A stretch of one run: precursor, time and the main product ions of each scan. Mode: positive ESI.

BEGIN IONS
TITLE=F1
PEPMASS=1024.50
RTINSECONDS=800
366.1424 438
1005.2075 475
1005.3290 562
1005.9037 412
1006.1636 404
1006.6220 749
1006.7634 999
1007.7520 409
1008.1576 697
1008.3672 806
1008.7288 400
1009.0231 649
1009.5638 978
1009.7544 467
1009.9056 491
1010.5545 592
1011.0278 657
1011.2469 554
1012.0981 565
1012.4185 874
1012.6479 768
1016.6040 508
END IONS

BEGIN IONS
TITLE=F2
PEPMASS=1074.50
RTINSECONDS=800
204.0871 738
366.1379 990
657.2302 885
1048.3267 663
1050.8136 999
1051.2925 688
1051.4323 781
1051.6064 989
1052.4281 794
1052.7778 652
1054.5881 835
1065.5909 665
1067.2717 668
1068.5608 708
1071.9790 841
END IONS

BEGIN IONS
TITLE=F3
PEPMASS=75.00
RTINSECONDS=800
51.0215 37
53.0028 138
53.0367 57
54.0053 38
57.0358 80
58.0255 81
59.0487 999
60.0497 34
60.0794 93
61.0315 183
65.0370 42
69.0416 194
70.0641 43
END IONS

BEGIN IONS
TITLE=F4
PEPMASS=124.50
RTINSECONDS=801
56.0535 168
58.0639 494
59.0477 486
59.0711 118
60.0457 107
65.0363 214
67.0483 215
71.0737 93
72.0789 95
73.0645 369
77.0358 183
78.0345 219
84.0804 101
84.9570 102
107.0691 130
108.0768 232
109.0082 101
112.8964 177
118.0846 999
119.0825 181
121.0288 274
122.0939 277
END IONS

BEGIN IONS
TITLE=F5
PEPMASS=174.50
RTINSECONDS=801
55.0534 415
67.0538 405
73.0629 623
84.9587 517
95.0849 671
98.9716 467
107.0863 665
112.8955 595
121.1006 475
123.1114 380
133.0711 393
135.0441 896
141.0714 918
149.0224 999
150.0211 395
152.0643 527
153.0917 530
161.0957 818
162.1086 492
163.0375 578
170.0965 504
171.1337 558
END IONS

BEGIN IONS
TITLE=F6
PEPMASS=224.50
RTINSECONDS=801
55.0546 227
67.0548 321
69.0701 134
81.0698 316
83.0881 139
93.0695 117
95.0862 543
109.1000 209
119.0866 224
121.1010 130
133.1010 221
149.0241 281
149.1329 141
151.1512 126
175.1486 999
176.1510 123
180.1752 135
193.1593 450
205.1602 492
208.1663 151
211.1715 336
220.1840 120
END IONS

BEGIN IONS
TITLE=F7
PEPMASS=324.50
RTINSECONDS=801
85.0278 472
112.8943 368
175.1024 246
179.1048 375
194.1125 240
223.1510 277
239.1449 243
277.2075 287
281.2367 265
283.1833 422
285.1807 254
291.2147 343
304.2242 224
311.2256 279
313.2575 278
314.1493 293
315.1309 473
315.2009 331
316.2469 999
318.2779 319
320.2928 860
322.2538 282
END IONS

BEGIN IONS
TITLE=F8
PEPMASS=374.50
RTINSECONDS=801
133.0967 100
135.0779 373
149.0222 369
179.1058 999
180.1107 131
181.1136 88
215.1799 99
223.1335 646
259.1700 102
266.9988 95
339.2704 120
351.9326 155
355.0712 212
357.2784 906
358.2810 299
363.1416 121
367.1781 180
369.1919 129
370.2423 93
371.0900 122
371.2263 97
372.2307 108
END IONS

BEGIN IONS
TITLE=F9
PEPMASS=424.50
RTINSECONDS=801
133.0957 62
147.0676 97
149.0273 81
185.1183 95
198.0319 69
221.0859 114
295.0985 60
321.2623 80
332.1682 92
339.2719 123
401.1601 185
405.1659 80
406.3107 64
407.1606 61
407.2058 70
409.1944 96
411.1415 64
414.3030 999
415.3031 208
416.2259 94
416.3194 153
417.2015 71
END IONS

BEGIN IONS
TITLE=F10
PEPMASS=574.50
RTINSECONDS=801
207.1110 55
339.2662 78
341.1108 88
357.2782 999
358.2816 265
359.1225 183
360.1278 55
375.2879 120
381.1011 83
470.2595 53
511.1974 144
512.1973 57
529.2039 197
530.2094 63
533.3074 188
534.3130 111
547.2173 61
548.2122 58
551.3178 83
565.2290 279
566.2288 104
569.3292 127
END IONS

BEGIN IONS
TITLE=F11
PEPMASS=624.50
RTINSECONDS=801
299.1371 66
355.0681 85
356.0687 35
397.0781 468
398.0816 129
399.0797 71
415.3184 40
431.2593 33
603.1833 279
604.1833 123
605.1844 56
606.1941 70
607.2881 999
608.1955 31
608.2920 418
609.2878 200
610.1788 128
610.2964 73
611.1839 66
612.1856 59
613.1824 39
613.3023 30
END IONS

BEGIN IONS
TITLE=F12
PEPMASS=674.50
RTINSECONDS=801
204.0880 337
299.1427 286
341.0163 335
366.1404 360
429.0909 402
645.2404 574
647.2520 316
651.2782 439
651.3499 642
652.2712 406
653.3702 324
657.2470 686
657.3375 261
658.2482 424
659.3048 261
663.2897 302
665.3357 999
667.2181 255
668.2322 344
669.1907 692
671.2162 569
672.2174 287
END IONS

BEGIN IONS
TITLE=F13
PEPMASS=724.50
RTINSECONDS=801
86.0968 388
120.0818 504
129.1021 390
159.0890 551
515.1091 501
643.3179 323
644.3746 430
667.2344 713
668.2294 414
669.2346 474
683.1957 709
702.3512 607
703.2039 756
705.3459 782
712.3676 330
714.2228 392
717.2652 343
719.2280 468
720.1980 358
720.4077 514
721.2125 617
722.2437 999
END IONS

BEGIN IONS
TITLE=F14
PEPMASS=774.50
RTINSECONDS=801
70.0655 513
86.0971 483
120.0825 908
129.1017 846
159.0938 999
217.0829 359
645.2809 323
723.3864 352
742.4109 472
756.4308 338
758.1951 477
760.2030 382
762.1138 363
762.9118 341
763.3826 512
764.2955 352
767.2321 438
771.7004 321
END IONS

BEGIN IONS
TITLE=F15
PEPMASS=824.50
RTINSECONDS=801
70.0656 469
86.0965 659
120.0816 948
129.1030 770
130.0627 466
159.0923 999
416.2109 427
762.8950 770
763.4116 490
780.4503 354
784.9062 340
802.4360 378
803.3073 420
805.6144 527
806.7164 339
806.8199 362
807.8708 496
808.4152 585
809.2357 338
809.5057 388
810.4377 371
822.4497 424
END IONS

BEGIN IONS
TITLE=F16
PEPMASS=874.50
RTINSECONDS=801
86.0952 570
120.0800 898
129.1012 784
159.0912 606
248.1225 405
416.2136 999
702.3473 539
846.4561 464
851.4670 408
853.1687 538
854.3662 718
855.1980 415
855.4733 495
855.7359 682
856.7866 632
856.9606 518
857.4872 503
865.4078 476
869.4105 441
870.4247 463
871.4605 529
874.5034 622
END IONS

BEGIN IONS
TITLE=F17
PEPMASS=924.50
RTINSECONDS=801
120.0827 372
898.8024 357
906.6712 349
907.9872 526
908.1974 532
908.9543 422
909.1293 403
909.2496 350
909.4492 999
910.2148 366
910.3500 344
910.7150 840
910.8268 636
911.4894 468
911.9576 420
912.0729 690
912.9399 344
913.2219 586
913.3904 393
914.5137 512
915.4605 345
915.9622 399
END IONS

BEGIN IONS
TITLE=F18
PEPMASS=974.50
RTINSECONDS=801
120.0800 273
248.1231 271
366.1400 310
416.2160 870
657.2370 276
702.3463 481
970.5094 341
970.6683 253
971.1357 276
971.9304 250
972.0879 999
972.7818 314
END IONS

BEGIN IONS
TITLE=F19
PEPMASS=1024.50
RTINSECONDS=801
366.1395 270
657.2338 227
1005.3214 473
1006.0911 246
1006.5883 240
1006.6967 473
1006.9279 431
1007.0516 215
1007.4308 226
1007.9542 310
1008.2074 999
1008.4262 324
1008.9944 433
1009.6391 333
1009.7566 425
1011.0077 316
1011.1209 259
1011.4049 254
1011.5074 218
1012.4968 351
1013.3981 229
1016.6411 238
END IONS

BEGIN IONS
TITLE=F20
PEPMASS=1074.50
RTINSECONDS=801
204.0870 613
366.1409 934
657.2300 999
1050.8606 733
1051.1146 598
1051.5710 735
1053.0386 926
1053.2385 712
1061.6631 679
END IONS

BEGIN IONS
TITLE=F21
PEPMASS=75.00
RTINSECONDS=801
50.0168 45
53.0004 290
53.0371 104
56.0447 84
59.0484 999
60.0448 100
61.0310 223
65.0347 25
69.0391 119
70.0630 53
72.0430 41
72.0773 54
END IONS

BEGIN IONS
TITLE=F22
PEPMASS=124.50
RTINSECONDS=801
55.0558 109
58.0653 711
59.0491 472
59.0728 96
61.0269 113
65.0395 236
67.0466 119
70.0677 87
72.0800 133
73.0640 376
77.0376 82
79.0536 84
84.9599 76
91.0548 119
93.0430 80
105.0725 85
106.0671 85
109.0124 86
111.0787 109
114.0845 177
118.0858 999
121.0341 91
END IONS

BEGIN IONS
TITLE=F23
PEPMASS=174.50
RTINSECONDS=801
73.0655 356
84.9604 765
89.0588 690
93.0673 340
107.0850 404
112.8959 347
117.0710 325
123.1171 390
133.1036 305
135.0445 438
135.1022 525
136.0746 320
141.9586 374
149.0233 999
149.1185 351
155.0923 311
156.0798 377
158.1027 395
161.0952 479
162.1199 510
163.0393 481
170.0999 639
END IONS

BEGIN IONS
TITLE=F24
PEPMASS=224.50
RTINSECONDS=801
55.0532 283
67.0540 380
69.0694 177
81.0693 339
83.0839 194
93.0680 211
95.0838 698
97.0995 156
109.1001 361
119.0869 172
129.0689 171
133.1014 270
149.0242 321
151.1514 169
159.0677 184
175.1478 999
180.1730 172
193.1568 750
205.1590 443
208.1701 205
211.1689 443
219.1760 162
END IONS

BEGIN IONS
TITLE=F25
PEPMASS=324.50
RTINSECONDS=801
112.8923 326
135.0835 237
177.0933 370
207.1239 230
237.1717 200
264.2314 212
267.1202 189
267.1885 215
283.1741 195
291.2141 423
292.2276 662
295.2249 363
301.1387 302
309.2003 192
312.1225 256
314.1914 567
315.2189 206
316.2467 999
317.1221 299
318.2769 443
320.2974 418
321.2936 352
END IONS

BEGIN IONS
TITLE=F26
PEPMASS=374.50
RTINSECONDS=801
135.0806 357
147.1143 90
149.0223 446
167.0342 114
179.1081 999
180.1101 100
223.1338 480
224.1392 78
341.0859 134
352.2277 145
353.2148 121
355.0690 105
355.1189 93
355.2556 109
356.0870 80
357.2810 601
358.2834 151
359.1582 129
365.1648 82
369.1979 87
371.1168 132
371.2203 107
END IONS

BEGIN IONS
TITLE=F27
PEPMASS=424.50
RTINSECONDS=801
185.1161 121
198.0342 120
243.1330 82
295.1159 115
309.2632 100
321.2581 102
332.1780 115
339.2701 161
341.0203 90
347.1245 87
353.2458 72
355.2624 134
389.2667 84
401.1548 158
401.2608 81
403.1174 73
407.2988 111
409.1983 131
414.3026 999
415.3024 211
416.3166 207
422.2457 83
END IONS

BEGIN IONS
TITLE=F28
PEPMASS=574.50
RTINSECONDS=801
207.1132 43
339.2666 61
341.1121 94
355.2624 38
357.2794 999
358.2832 283
359.1256 147
359.2831 42
360.1273 44
375.2901 113
381.1088 52
511.1985 105
515.3018 44
529.2081 127
530.2068 56
533.3092 180
534.3138 65
547.2166 54
551.3189 87
565.2269 191
566.2302 86
569.3315 110
END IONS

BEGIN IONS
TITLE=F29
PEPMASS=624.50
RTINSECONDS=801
221.0859 21
299.1383 45
355.0711 59
356.0732 24
397.0819 358
398.0834 74
399.0895 43
415.3171 20
416.3266 25
431.2587 37
603.1917 192
604.1973 91
605.1917 53
606.1934 38
607.2903 999
608.2956 345
609.2929 180
610.1896 102
610.2991 40
611.1808 45
612.1779 36
613.1998 28
END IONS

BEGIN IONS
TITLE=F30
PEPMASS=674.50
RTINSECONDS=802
429.0864 301
483.1238 301
529.2164 441
629.2259 275
629.2659 619
631.2568 314
645.2475 980
646.2413 379
647.2356 419
651.2773 480
651.3525 360
655.2958 369
657.2404 542
657.3453 533
658.2484 411
665.3373 999
666.3168 313
669.1990 619
669.3160 325
670.2064 345
671.2221 538
672.2208 356
END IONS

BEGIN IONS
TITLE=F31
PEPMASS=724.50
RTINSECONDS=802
86.0966 377
120.0790 592
129.1026 347
159.0939 508
248.1260 349
499.1057 473
664.3347 423
667.2222 668
683.2075 999
684.1968 568
701.3317 370
702.3646 477
703.2098 532
703.3630 380
705.1711 479
705.3408 479
706.3088 437
712.3768 387
714.1911 440
715.2083 385
719.2320 429
721.2094 526
END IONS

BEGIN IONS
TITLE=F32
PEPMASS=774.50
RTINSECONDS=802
70.0650 449
86.0956 541
120.0816 999
129.1015 653
159.0923 944
736.3745 320
741.1534 381
743.1706 301
753.4220 413
753.9358 323
757.1564 335
758.2303 377
762.8978 439
763.2933 425
763.4106 714
763.9030 305
764.3156 418
764.4037 357
765.3232 326
765.3958 458
771.6542 306
772.3934 378
END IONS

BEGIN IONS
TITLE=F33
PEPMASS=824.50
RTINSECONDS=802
70.0635 442
86.0948 636
120.0795 999
129.1023 969
130.0601 557
159.0907 878
416.2177 507
704.3763 390
719.3766 468
762.8959 370
763.4053 491
803.4041 472
805.4566 465
805.5305 388
807.8344 404
809.1239 420
810.1058 451
812.4266 452
814.4315 506
815.4161 413
815.8796 428
816.4225 373
END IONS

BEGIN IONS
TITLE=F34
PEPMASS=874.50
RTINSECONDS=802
86.0972 484
120.0816 999
129.1032 484
159.0934 695
416.2179 782
763.4106 396
854.2183 710
854.3022 406
854.4510 620
854.9290 453
855.4728 588
855.5609 440
856.4691 412
856.7402 490
857.5317 474
857.9780 413
858.1300 508
859.4821 441
864.4990 394
867.9722 380
870.9574 382
871.4784 389
END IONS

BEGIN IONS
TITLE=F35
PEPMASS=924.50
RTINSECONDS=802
120.0815 570
129.1029 398
159.0919 491
366.1449 381
869.4316 380
906.9933 408
908.1099 370
909.0233 389
909.1555 500
909.4088 999
910.3117 487
910.7579 468
910.8581 403
911.7318 402
912.0679 956
912.5206 553
912.8241 520
913.4412 383
916.1647 371
917.3060 411
920.3105 377
922.4799 470
END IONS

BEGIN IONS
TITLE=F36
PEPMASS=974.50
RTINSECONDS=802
120.0816 299
366.1422 250
416.2119 999
702.3454 375
969.3915 255
970.2695 252
970.5153 252
970.6497 649
971.6639 256
972.0178 698
972.1959 451
END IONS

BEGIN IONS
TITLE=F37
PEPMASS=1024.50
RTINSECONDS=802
366.1412 370
1005.0655 448
1005.4095 658
1006.5392 427
1006.6635 891
1006.7718 466
1006.8647 368
1006.9752 369
1007.5071 392
1007.6296 360
1007.9424 481
1008.1730 999
1008.3065 570
1008.4798 612
1009.5334 360
1009.6765 630
1009.8549 511
1010.5266 405
1011.2036 688
1012.4959 596
1013.8928 377
1014.0635 482
END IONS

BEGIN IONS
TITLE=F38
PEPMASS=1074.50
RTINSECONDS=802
366.1383 748
657.2315 999
1050.9563 659
1051.5193 485
1052.4613 505
1052.9382 533
1055.5659 515
1064.9698 663
1066.6040 616
END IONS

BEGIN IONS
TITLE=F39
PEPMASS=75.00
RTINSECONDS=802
51.0220 41
53.0024 127
53.0389 52
56.0503 29
58.0643 61
59.0493 999
60.0517 131
60.0825 30
61.0275 45
69.0442 166
70.0656 21
END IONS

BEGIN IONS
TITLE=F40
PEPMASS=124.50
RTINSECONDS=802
51.0240 142
53.0401 110
58.0648 999
59.0503 350
59.0723 153
65.0392 493
67.0424 233
72.0825 201
73.0664 291
77.0399 249
79.0523 328
84.9579 139
91.0541 181
104.0502 153
109.0083 109
114.0912 171
115.0584 222
117.0716 132
118.0885 802
120.0870 239
121.0304 198
122.0963 250
END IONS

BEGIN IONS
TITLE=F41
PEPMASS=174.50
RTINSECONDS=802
73.0661 436
84.9577 335
91.0564 451
93.0719 384
105.0726 391
109.0981 454
114.9628 370
124.0873 361
129.0694 390
133.1005 397
135.0812 507
135.1134 337
145.0696 458
146.0733 395
149.0273 999
151.1172 489
152.0625 447
155.0875 339
162.1166 415
163.1366 488
170.0977 781
172.1107 425
END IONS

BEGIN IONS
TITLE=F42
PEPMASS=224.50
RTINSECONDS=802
55.0542 241
67.0544 301
69.0700 247
81.0696 310
83.0855 234
93.0704 139
95.0860 710
97.1013 229
109.1019 496
119.0855 164
121.1020 144
133.1017 282
149.0233 362
151.1483 195
165.0563 133
175.1493 999
176.1513 145
193.1596 692
194.1646 159
205.1584 350
208.1704 135
211.1677 449
END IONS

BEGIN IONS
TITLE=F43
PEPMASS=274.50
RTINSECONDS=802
57.0687 33
121.0284 53
131.0840 33
149.0233 999
150.0250 108
161.0961 25
167.0360 20
201.0468 26
205.0883 58
219.1750 30
250.1812 30
251.1829 35
256.2742 33
257.1737 23
259.1673 41
263.1607 20
266.1512 129
267.1480 26
267.1937 22
268.1956 36
269.1670 36
270.2799 34
END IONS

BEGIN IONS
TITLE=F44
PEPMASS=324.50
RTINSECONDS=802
112.8948 268
135.0768 217
173.1308 225
179.1054 328
199.1528 212
259.1964 230
265.1553 209
273.1695 321
277.2232 524
291.2217 576
293.2225 259
295.1076 308
299.1159 260
309.2138 265
313.1911 481
315.1337 472
316.2481 908
317.1168 230
318.2779 372
319.2802 347
320.2906 999
321.3015 321
END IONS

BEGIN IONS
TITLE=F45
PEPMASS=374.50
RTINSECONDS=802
133.1012 92
135.0821 303
147.1184 136
149.0254 352
161.1335 87
179.1063 893
223.1320 571
243.2100 85
247.1689 103
267.0060 112
339.2675 135
355.0728 223
355.2732 109
356.0767 91
357.2788 999
358.2792 366
359.2892 85
365.2369 116
367.1855 126
369.1986 92
371.1111 157
372.2643 104
END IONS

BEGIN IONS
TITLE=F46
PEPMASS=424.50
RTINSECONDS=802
185.1201 84
205.1600 88
213.1603 71
223.1331 169
295.1066 96
309.2593 111
321.2600 182
332.1719 86
337.2538 86
339.2727 141
355.2685 135
371.2514 79
401.1606 97
406.2256 88
409.1916 74
409.2959 98
411.2330 83
414.3035 999
415.3096 254
416.3133 171
419.2137 87
422.1299 69
END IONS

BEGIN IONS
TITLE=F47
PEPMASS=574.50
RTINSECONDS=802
207.1142 39
339.2712 52
341.1133 69
357.2800 999
358.2835 262
359.1250 123
360.1301 40
375.2890 113
381.1066 51
415.2853 42
470.2628 46
511.1978 81
529.2094 155
530.2153 66
533.3123 196
534.3171 57
547.2164 49
551.3207 94
565.2298 185
566.2288 88
569.3327 119
570.3397 46
END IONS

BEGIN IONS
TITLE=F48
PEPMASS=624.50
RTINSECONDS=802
299.1448 35
355.0699 75
397.0818 363
398.0872 90
399.0824 35
415.3216 23
431.2547 38
601.3891 26
603.1845 230
604.1865 86
605.1826 30
606.1904 36
607.2878 999
608.2933 397
609.2927 221
610.1843 87
610.2914 58
611.1884 65
612.1760 70
END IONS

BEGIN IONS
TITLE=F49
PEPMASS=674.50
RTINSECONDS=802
274.0895 372
299.1407 405
341.0216 360
355.0706 403
366.1411 503
429.0864 455
511.2025 373
629.2516 428
645.2494 892
647.2404 843
651.2798 698
651.3458 424
651.4025 385
653.2372 399
657.2331 999
658.2315 363
658.4026 387
665.3157 630
666.3362 516
667.2407 552
669.2036 808
671.2070 696
END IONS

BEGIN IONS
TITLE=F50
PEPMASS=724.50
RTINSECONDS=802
70.0664 378
86.0969 622
120.0806 919
129.1033 380
159.0924 474
416.2115 455
667.2194 500
668.2371 379
669.2090 439
683.1993 999
702.3501 450
703.2004 715
705.2108 450
705.3207 966
706.3483 654
707.3542 515
710.3189 651
714.2119 627
715.2265 407
719.2025 360
721.2388 504
722.2182 614
END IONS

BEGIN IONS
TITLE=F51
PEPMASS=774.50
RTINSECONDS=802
70.0654 357
86.0957 558
120.0807 946
129.1023 665
136.0757 442
159.0935 999
371.1847 424
540.3497 360
704.3867 388
725.2121 370
757.1344 390
757.8207 400
758.2126 487
759.1391 534
760.2417 498
760.4305 342
762.1604 415
762.9229 439
763.4038 595
764.4011 558
765.9790 354
766.3901 370
END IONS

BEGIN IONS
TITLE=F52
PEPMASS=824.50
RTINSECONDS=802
86.0949 770
120.0806 999
129.1021 773
136.0774 479
159.0925 808
416.2137 486
684.3421 469
702.3510 354
762.9094 452
763.3997 430
766.4373 368
792.4361 396
804.3349 407
805.5228 600
807.2902 372
807.6257 451
808.4448 387
810.2255 422
815.4368 424
816.1041 465
820.2797 404
821.7820 339
END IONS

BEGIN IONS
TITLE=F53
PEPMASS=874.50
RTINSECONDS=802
86.0971 473
120.0823 999
129.1045 482
130.0541 357
159.0927 623
248.1285 429
416.2137 836
702.3542 450
762.9091 452
852.8246 379
854.2449 420
854.3518 427
854.4456 462
855.5100 375
855.5877 363
856.9377 380
857.4482 362
857.9962 550
859.3203 492
859.4717 515
864.4851 328
872.4457 343
END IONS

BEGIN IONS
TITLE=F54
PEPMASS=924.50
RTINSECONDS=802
120.0818 562
159.0928 426
901.4149 423
906.8550 449
908.0763 573
909.4036 616
909.4777 999
909.8490 431
910.1370 438
910.2862 500
910.5118 570
910.7537 766
910.8541 497
911.0911 509
911.4662 722
912.0470 532
912.7656 543
913.4748 599
914.0359 445
915.8739 543
917.2766 459
919.7420 421
END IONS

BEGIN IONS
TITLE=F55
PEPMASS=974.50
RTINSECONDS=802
120.0797 277
366.1411 293
416.2153 999
417.2132 290
657.2357 258
702.3429 383
969.2225 262
970.1717 270
970.6498 707
971.9248 314
972.0201 842
972.1425 285
972.2516 291
972.8314 335
END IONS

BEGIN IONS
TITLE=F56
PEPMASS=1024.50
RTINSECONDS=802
1003.8018 509
1005.1060 453
1005.2822 505
1005.3856 489
1006.5285 589
1006.6613 877
1006.8409 625
1006.9694 509
1007.5186 450
1008.1226 426
1008.2369 999
1008.4273 544
1008.6068 412
1008.7356 416
1008.9161 567
1009.4382 473
1009.5891 671
1009.6946 420
1010.8627 402
1012.6818 587
1017.2161 403
1020.7528 394
END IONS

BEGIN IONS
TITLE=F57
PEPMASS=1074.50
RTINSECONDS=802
204.0841 692
366.1404 997
657.2285 669
1051.5194 998
1052.3306 806
1054.2106 692
1054.5110 883
1056.2443 795
1057.0479 999
END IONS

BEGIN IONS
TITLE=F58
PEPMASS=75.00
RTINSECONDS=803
50.0140 35
53.0029 114
53.0386 96
59.0494 999
60.0522 121
61.0388 142
69.0465 69
70.0632 55
72.0789 189
END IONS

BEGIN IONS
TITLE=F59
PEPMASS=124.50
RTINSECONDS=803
55.0553 115
58.0652 999
59.0501 863
59.0726 242
60.0536 201
61.0275 122
65.0390 627
67.0559 148
72.0813 287
73.0647 355
77.0383 273
78.0422 172
79.0554 185
91.0546 421
93.0392 238
107.0767 174
109.0131 512
115.0903 166
118.0869 875
119.0914 424
121.1009 113
122.0929 157
END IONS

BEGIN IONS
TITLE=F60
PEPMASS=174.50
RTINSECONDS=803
81.0683 236
84.9586 442
91.0539 436
105.0677 223
117.0629 317
128.0617 197
133.0665 263
135.0426 342
135.0856 406
136.1077 229
137.0946 203
149.0223 999
152.0657 309
152.1466 376
153.0707 243
158.0912 411
158.1533 273
159.0841 302
163.0409 529
170.0917 314
171.1476 298
172.1045 271
END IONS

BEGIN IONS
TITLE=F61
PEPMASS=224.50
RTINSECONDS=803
55.0540 277
67.0535 355
69.0681 195
81.0689 372
83.0838 183
93.0686 176
95.0840 744
97.0992 167
109.0997 430
119.0831 191
123.1147 122
133.0991 263
135.1153 142
147.1161 176
149.0233 338
151.1463 134
175.1468 999
176.1481 150
180.1734 146
193.1566 582
205.1577 281
211.1671 510
END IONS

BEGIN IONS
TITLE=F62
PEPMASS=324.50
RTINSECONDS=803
85.0284 396
135.0837 276
157.0983 276
171.1132 310
179.1081 306
199.1692 311
259.1752 513
265.1698 287
269.1851 303
277.2155 382
279.2046 412
283.1910 312
291.2060 359
295.2281 438
297.2184 350
299.1478 305
307.1305 341
309.2113 418
315.1379 467
316.2492 999
318.2793 408
320.2953 925
END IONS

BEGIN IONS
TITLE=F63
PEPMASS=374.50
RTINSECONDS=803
129.0541 72
133.0978 76
135.0785 259
135.1155 75
149.0222 348
167.0323 90
179.1056 839
180.1075 123
199.9250 79
215.1755 96
223.1315 523
266.9965 92
275.1974 115
353.1563 81
355.0740 148
355.1509 84
355.2561 116
357.2768 999
358.2806 356
359.2834 113
369.2059 82
371.0993 90
END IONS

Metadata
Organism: Homo sapiens
Instrument: TripleTOF 5600+
Study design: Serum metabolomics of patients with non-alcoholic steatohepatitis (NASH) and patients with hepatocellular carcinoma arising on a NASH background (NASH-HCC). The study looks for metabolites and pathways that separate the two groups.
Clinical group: NASH with hepatocellular carcinoma
Material: serum
Method: SWATH positive mode
Dataset: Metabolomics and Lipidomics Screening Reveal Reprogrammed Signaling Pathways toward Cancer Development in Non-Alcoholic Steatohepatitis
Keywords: NASH, HCC, Cancer, Metabolomics
